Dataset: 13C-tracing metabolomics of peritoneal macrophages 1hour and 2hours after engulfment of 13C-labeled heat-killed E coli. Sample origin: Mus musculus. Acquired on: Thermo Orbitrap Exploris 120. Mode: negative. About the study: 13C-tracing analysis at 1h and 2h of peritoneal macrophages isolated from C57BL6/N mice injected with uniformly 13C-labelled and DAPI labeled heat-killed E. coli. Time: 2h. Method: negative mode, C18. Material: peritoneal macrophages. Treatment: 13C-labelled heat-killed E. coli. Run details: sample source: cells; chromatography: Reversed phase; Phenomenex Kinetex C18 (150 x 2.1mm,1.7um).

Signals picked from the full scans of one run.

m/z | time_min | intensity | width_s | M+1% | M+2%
80.002 | 4.21 | 8.3e4 | 20 | - | -
91.030 | 4.21 | 5.8e4 | 22 | - | -
97.041 | 4.21 | 5.5e4 | 21 | - | -
234.872 | 4.22 | 2.7e5 | 28 | - | -
78.919 | 4.23 | 3.7e5 | 6 | - | -
158.893 | 4.23 | 2.2e5 | 9 | - | -
83.025 | 4.24 | 3.2e5 | 3 | - | -
159.894 | 4.25 | 4.0e5 | 3 | - | -
195.906 | 4.27 | 4.6e5 | 3 | - | -
234.872 | 4.27 | 2.5e5 | 4 | - | -
101.024 | 4.27 | 1.3e5 | 7 | - | -
240.871 | 4.27 | 4.5e5 | 71 | - | -
156.895 | 4.28 | 3.5e5 | 10 | - | -
238.870 | 4.28 | 2.8e5 | 1 | - | -
96.960 | 4.28 | 8.6e4 | 17 | - | -
80.917 | 4.29 | 3.8e5 | 3 | - | -
126.965 | 4.30 | 5.4e5 | 3 | - | -
94.981 | 4.30 | 1.9e5 | 32 | - | -
155.002 | 4.30 | 1.8e5 | 4 | - | -
135.895 | 4.30 | 1.7e5 | 4 | - | -
158.893 | 4.30 | 2.3e5 | 4 | - | -
195.906 | 4.31 | 4.6e5 | 2 | - | -
118.927 | 4.32 | 1.2e5 | 18 | - | -
159.894 | 4.32 | 3.8e5 | 3 | - | -
112.986 | 4.32 | 3.4e5 | 2 | - | -
156.895 | 4.33 | 3.3e5 | 2 | - | -
101.024 | 4.33 | 1.4e5 | 5 | - | -
161.894 | 4.34 | 2.4e5 | 29 | - | -
83.025 | 4.34 | 3.2e5 | 3 | - | -
158.893 | 4.34 | 2.3e5 | 3 | - | -
68.014 | 4.34 | 1.4e5 | 3 | - | -
159.894 | 4.35 | 3.9e5 | 3 | - | -
155.002 | 4.36 | 1.8e5 | 2 | - | -
126.965 | 4.36 | 5.4e5 | 4 | - | -
78.919 | 4.36 | 3.8e5 | 14 | - | -
135.895 | 4.36 | 1.4e5 | 15 | - | -
117.929 | 4.36 | 4.4e5 | 3 | - | -
160.893 | 4.36 | 4.0e5 | 2 | - | -
93.021 | 4.37 | 1.3e5 | 8 | - | -
195.906 | 4.38 | 4.3e5 | 2 | - | -
132.923 | 4.38 | 8.8e4 | 14 | - | -
121.030 | 4.38 | 6.6e4 | 11 | - | -
80.917 | 4.38 | 3.9e5 | 7 | - | -
160.893 | 4.39 | 3.9e5 | 1 | - | -
234.872 | 4.39 | 2.7e5 | 5 | - | -
117.929 | 4.40 | 4.2e5 | 1 | - | -
132.923 | 4.40 | 8.4e4 | 1 | - | -
238.870 | 4.40 | 3.1e5 | 26 | - | -
158.893 | 4.41 | 2.3e5 | 3 | - | -
155.002 | 4.41 | 1.8e5 | 2 | - | -
109.041 | 4.41 | 9.2e4 | 9 | - | -
156.895 | 4.41 | 3.4e5 | 4 | - | -
83.025 | 4.41 | 3.4e5 | 3 | - | -
93.021 | 4.41 | 1.2e5 | 1 | - | -
117.929 | 4.42 | 4.3e5 | 1 | - | -
159.894 | 4.42 | 3.7e5 | 4 | - | -
126.965 | 4.42 | 5.0e5 | 4 | - | -
112.986 | 4.43 | 3.3e5 | 2 | - | -
117.929 | 4.44 | 4.2e5 | 3 | - | -
101.024 | 4.44 | 1.2e5 | 2 | - | -
156.895 | 4.45 | 3.3e5 | 2 | - | -
112.986 | 4.45 | 3.2e5 | 1 | - | -
164.896 | 4.45 | 2.6e5 | 11 | - | -
158.893 | 4.46 | 2.2e5 | 1 | - | -
160.893 | 4.46 | 4.1e5 | 12 | - | -
83.025 | 4.46 | 3.0e5 | 3 | - | -
155.002 | 4.46 | 1.7e5 | 1 | - | -
101.024 | 4.46 | 1.2e5 | 2 | - | -
109.041 | 4.46 | 7.1e4 | 21 | - | -
126.965 | 4.47 | 5.1e5 | 2 | - | -
156.895 | 4.48 | 3.4e5 | 1 | - | -
117.929 | 4.48 | 4.2e5 | 4 | - | -
159.894 | 4.48 | 3.6e5 | 4 | - | -
84.991 | 4.49 | 9.0e4 | 22 | - | -
136.892 | 4.50 | 4.3e5 | 19 | - | -
156.895 | 4.50 | 3.1e5 | 3 | - | -
112.986 | 4.50 | 3.5e5 | 4 | - | -
83.025 | 4.50 | 3.3e5 | 1 | - | -
239.871 | 4.50 | 1.7e5 | 55 | - | -
101.024 | 4.50 | 1.2e5 | 3 | - | -
158.893 | 4.51 | 2.2e5 | 3 | - | -
80.917 | 4.51 | 3.9e5 | 2 | - | -
68.014 | 4.51 | 1.5e5 | 14 | - | -
159.894 | 4.52 | 3.5e5 | 4 | - | -
164.896 | 4.53 | 2.2e5 | 2 | - | -
114.934 | 4.53 | 1.8e5 | 5 | - | -
101.024 | 4.53 | 1.2e5 | 1 | - | -
75.009 | 4.54 | 9.5e4 | 20 | - | -
80.002 | 4.54 | 8.0e4 | 33 | - | -
83.025 | 4.54 | 2.9e5 | 3 | - | -
117.929 | 4.55 | 3.9e5 | 2 | - | -
158.893 | 4.55 | 2.0e5 | 1 | - | -
96.960 | 4.56 | 7.9e4 | 15 | - | -
195.906 | 4.56 | 3.7e5 | 4 | - | -
121.030 | 4.56 | 6.9e4 | 4 | - | -
132.923 | 4.57 | 1.1e5 | 13 | - | -
126.965 | 4.58 | 5.3e5 | 4 | - | -
80.917 | 4.58 | 3.9e5 | 5 | - | -
156.895 | 4.58 | 3.3e5 | 4 | - | -
158.893 | 4.58 | 2.0e5 | 1 | - | -
93.021 | 4.58 | 1.3e5 | 13 | - | -
118.926 | 4.59 | 8.9e4 | 1 | - | -
112.986 | 4.60 | 3.4e5 | 6 | - | -
158.893 | 4.60 | 2.1e5 | 4 | - | -
68.014 | 4.60 | 1.3e5 | 2 | - | -
126.965 | 4.61 | 5.0e5 | 2 | - | -
117.929 | 4.61 | 3.8e5 | 6 | - | -
98.025 | 4.61 | 7.9e4 | 33 | - | -
83.025 | 4.61 | 3.0e5 | 1 | - | -
159.894 | 4.62 | 3.7e5 | 2 | - | -
234.872 | 4.63 | 2.3e5 | 4 | - | -
114.934 | 4.63 | 1.8e5 | 8 | - | -
162.893 | 4.64 | 5.5e5 | 1 | - | -
159.894 | 4.64 | 3.5e5 | 4 | - | -
93.021 | 4.66 | 1.2e5 | 8 | - | -
121.030 | 4.66 | 6.6e4 | 13 | - | -
112.986 | 4.66 | 3.5e5 | 7 | - | -
83.025 | 4.67 | 3.1e5 | 3 | - | -
68.014 | 4.67 | 1.4e5 | 2 | - | -
162.893 | 4.69 | 5.4e5 | 3 | - | -
126.965 | 4.69 | 5.2e5 | 1 | - | -
136.892 | 4.69 | 3.2e5 | 5 | - | -
83.025 | 4.69 | 2.7e5 | 4 | - | -
101.024 | 4.69 | 1.3e5 | 5 | - | -
160.893 | 4.69 | 3.8e5 | 3 | - | -
80.917 | 4.69 | 3.8e5 | 5 | - | -
96.970 | 4.70 | 1.3e5 | 2 | - | -
80.917 | 4.71 | 3.9e5 | 3 | - | -
159.894 | 4.71 | 3.4e5 | 2 | - | -
126.965 | 4.71 | 5.0e5 | 2 | - | -
160.893 | 4.72 | 3.5e5 | 2 | - | -
187.010 | 4.72 | 1.1e5 | 5 | - | -
239.871 | 4.72 | 1.4e5 | 16 | - | -
101.024 | 4.75 | 1.3e5 | 3 | - | -
201.026 | 4.75 | 1.2e5 | 8 | - | -
84.991 | 4.75 | 8.3e4 | 6 | - | -
159.894 | 4.75 | 3.3e5 | 2 | - | -
126.965 | 4.76 | 5.4e5 | 2 | - | -
158.893 | 4.76 | 1.9e5 | 2 | - | -
98.025 | 4.76 | 7.9e4 | 6 | - | -
96.970 | 4.77 | 1.3e5 | 3 | - | -
187.010 | 4.77 | 1.2e5 | 3 | - | -
118.927 | 4.77 | 9.8e4 | 8 | - | -
141.017 | 4.77 | 5.4e5 | 4 | - | -
117.929 | 4.77 | 3.7e5 | 2 | - | -
83.025 | 4.77 | 3.1e5 | 3 | - | -
112.986 | 4.78 | 3.2e5 | 2 | 3 | -
162.893 | 4.78 | 5.2e5 | 3 | - | -
126.965 | 4.78 | 5.1e5 | 4 | - | -
96.970 | 4.78 | 1.3e5 | 4 | - | -
117.929 | 4.80 | 3.5e5 | 4 | - | -
161.894 | 4.80 | 2.2e5 | 11 | - | -
158.893 | 4.81 | 2.0e5 | 5 | - | -
114.934 | 4.81 | 1.6e5 | 3 | - | -
187.010 | 4.81 | 1.1e5 | 2 | - | -
112.986 | 4.81 | 3.3e5 | 2 | - | -
83.025 | 4.81 | 2.7e5 | 4 | - | -
109.041 | 4.81 | 6.2e4 | 2 | - | -
80.917 | 4.82 | 3.8e5 | 4 | - | -
93.021 | 4.82 | 1.1e5 | 4 | - | -
114.934 | 4.82 | 1.6e5 | 2 | - | -
159.894 | 4.83 | 3.4e5 | 4 | - | -
84.991 | 4.83 | 7.8e4 | 4 | - | -
141.017 | 4.83 | 5.5e5 | 1 | - | -
162.893 | 4.83 | 5.0e5 | 1 | - | -
160.893 | 4.83 | 3.3e5 | 1 | - | -
121.030 | 4.83 | 7.1e4 | 4 | 17 | -
80.917 | 4.84 | 3.6e5 | 1 | - | -
162.893 | 4.85 | 4.8e5 | 2 | - | -
114.934 | 4.86 | 1.5e5 | 1 | - | -
160.893 | 4.86 | 3.4e5 | 4 | - | -
117.929 | 4.86 | 3.3e5 | 1 | - | -
159.894 | 4.87 | 3.2e5 | 3 | - | -
114.934 | 4.87 | 1.6e5 | 3 | - | -
96.970 | 4.87 | 1.2e5 | 2 | - | -
187.010 | 4.87 | 1.2e5 | 5 | - | -
162.893 | 4.88 | 5.0e5 | 2 | - | -
68.014 | 4.89 | 1.3e5 | 3 | - | -
96.970 | 4.89 | 1.2e5 | 1 | - | -
93.021 | 4.89 | 1.1e5 | 4 | - | -
126.965 | 4.90 | 4.9e5 | 4 | - | -
98.025 | 4.90 | 9.4e4 | 6 | - | -
83.025 | 4.91 | 3.0e5 | 10 | - | -
93.021 | 4.91 | 1.2e5 | 2 | - | -
109.041 | 4.91 | 6.5e4 | 9 | - | -
68.014 | 4.91 | 1.4e5 | 2 | - | -
141.017 | 4.92 | 5.5e5 | 4 | - | -
162.893 | 4.92 | 4.8e5 | 3 | - | -
117.929 | 4.92 | 3.3e5 | 2 | - | -
118.927 | 4.92 | 9.6e4 | 3 | - | -
160.893 | 4.93 | 3.4e5 | 2 | - | -
159.894 | 4.93 | 3.1e5 | 3 | - | -
80.917 | 4.94 | 3.7e5 | 9 | - | -
114.934 | 4.95 | 1.6e5 | 3 | - | -
187.010 | 4.97 | 1.3e5 | 3 | - | -
